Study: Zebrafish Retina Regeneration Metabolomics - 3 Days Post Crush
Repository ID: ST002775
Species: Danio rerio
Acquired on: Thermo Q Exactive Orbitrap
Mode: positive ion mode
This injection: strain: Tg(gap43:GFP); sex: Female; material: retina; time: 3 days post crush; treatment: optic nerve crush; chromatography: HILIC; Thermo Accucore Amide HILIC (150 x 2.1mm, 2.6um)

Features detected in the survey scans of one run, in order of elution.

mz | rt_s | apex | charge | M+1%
205.138 | 591 | 2.5e5 | - | -
204.134 | 595 | 2.7e6 | - | -
184.069 | 597 | 1.9e5 | - | -
298.187 | 602 | 3.8e5 | 1 | 16
268.026 | 607 | 3.0e5 | - | -
104.107 | 607 | 2.4e5 | - | -
290.007 | 609 | 1.4e5 | - | -
181.139 | 612 | 4.7e5 | - | -
367.139 | 613 | 4.3e5 | 1 | 13
222.029 | 613 | 3.6e5 | - | -
191.147 | 615 | 5.7e5 | - | -
184.078 | 615 | 2.6e5 | 1 | 18
389.121 | 615 | 2.3e5 | - | -
146.982 | 615 | 1.5e5 | - | -
184.077 | 617 | 1.5e5 | - | -
184.069 | 618 | 2.5e5 | - | -
326.014 | 621 | 2.6e5 | - | -
336.013 | 624 | 1.4e5 | - | -
184.069 | 626 | 2.2e5 | - | -
146.165 | 627 | 3.7e5 | 1 | 10
228.037 | 629 | 3.3e5 | - | -
184.070 | 629 | 1.9e5 | - | -
206.152 | 631 | 8.1e5 | 2 | 24
134.081 | 631 | 1.7e5 | - | -
176.128 | 650 | 2.6e5 | 1 | 10
288.922 | 651 | 3.0e5 | - | -
173.081 | 663 | 3.4e5 | - | -
122.097 | 666 | 2.8e6 | - | -
226.951 | 670 | 2.8e5 | - | -
90.977 | 672 | 3.4e5 | - | -
135.102 | 673 | 2.8e6 | - | -
164.930 | 676 | 8.8e5 | - | -
262.907 | 678 | 2.2e5 | - | -
200.975 | 679 | 3.1e5 | - | -
130.159 | 680 | 5.4e5 | 1 | 8
84.081 | 682 | 3.0e6 | - | -
142.948 | 683 | 1.1e6 | - | -
320.933 | 684 | 1.6e5 | - | -
344.059 | 685 | 4.5e5 | 1 | 14
135.102 | 686 | 2.9e6 | - | -
200.974 | 687 | 4.0e5 | - | -
366.040 | 687 | 2.3e5 | - | -
236.998 | 689 | 1.4e5 | - | -
200.974 | 692 | 4.0e5 | - | -
114.090 | 696 | 1.4e5 | - | -
297.082 | 699 | 3.1e5 | 1 | 8
221.153 | 699 | 2.8e5 | 1 | 15
223.063 | 699 | 2.4e5 | - | -
114.074 | 699 | 1.4e5 | - | -
83.061 | 700 | 2.8e5 | - | -
173.081 | 701 | 3.8e5 | - | -
114.066 | 704 | 1.3e6 | - | -
137.107 | 704 | 1.6e5 | - | -
137.107 | 711 | 1.6e5 | - | -
137.107 | 716 | 1.7e5 | - | -
137.107 | 719 | 1.9e5 | - | -
137.107 | 729 | 1.8e5 | - | -
149.117 | 736 | 6.4e5 | - | -
137.107 | 738 | 1.9e5 | - | -
137.107 | 749 | 1.8e5 | - | -
122.097 | 751 | 3.0e6 | - | -
122.097 | 759 | 3.0e6 | - | -
137.107 | 770 | 1.8e5 | - | -
137.107 | 777 | 1.9e5 | - | -
163.133 | 784 | 5.4e5 | - | -
137.107 | 790 | 1.9e5 | - | -
163.133 | 791 | 5.5e5 | - | -
163.133 | 799 | 4.8e5 | - | -
137.107 | 809 | 1.9e5 | - | -
149.117 | 811 | 6.4e5 | - | -
163.133 | 817 | 5.3e5 | - | -
149.117 | 820 | 6.4e5 | - | -
163.133 | 826 | 5.2e5 | - | -
137.107 | 829 | 1.8e5 | - | -
163.133 | 831 | 5.3e5 | - | -
137.107 | 839 | 2.0e5 | - | -
163.133 | 845 | 5.1e5 | - | -
137.107 | 847 | 2.0e5 | - | -
137.107 | 859 | 2.1e5 | - | -
149.117 | 866 | 6.6e5 | - | -
150.128 | 867 | 2.7e6 | - | -
163.133 | 867 | 5.4e5 | - | -
137.107 | 876 | 2.0e5 | - | -
137.107 | 883 | 1.8e5 | - | -
163.133 | 885 | 5.5e5 | - | -
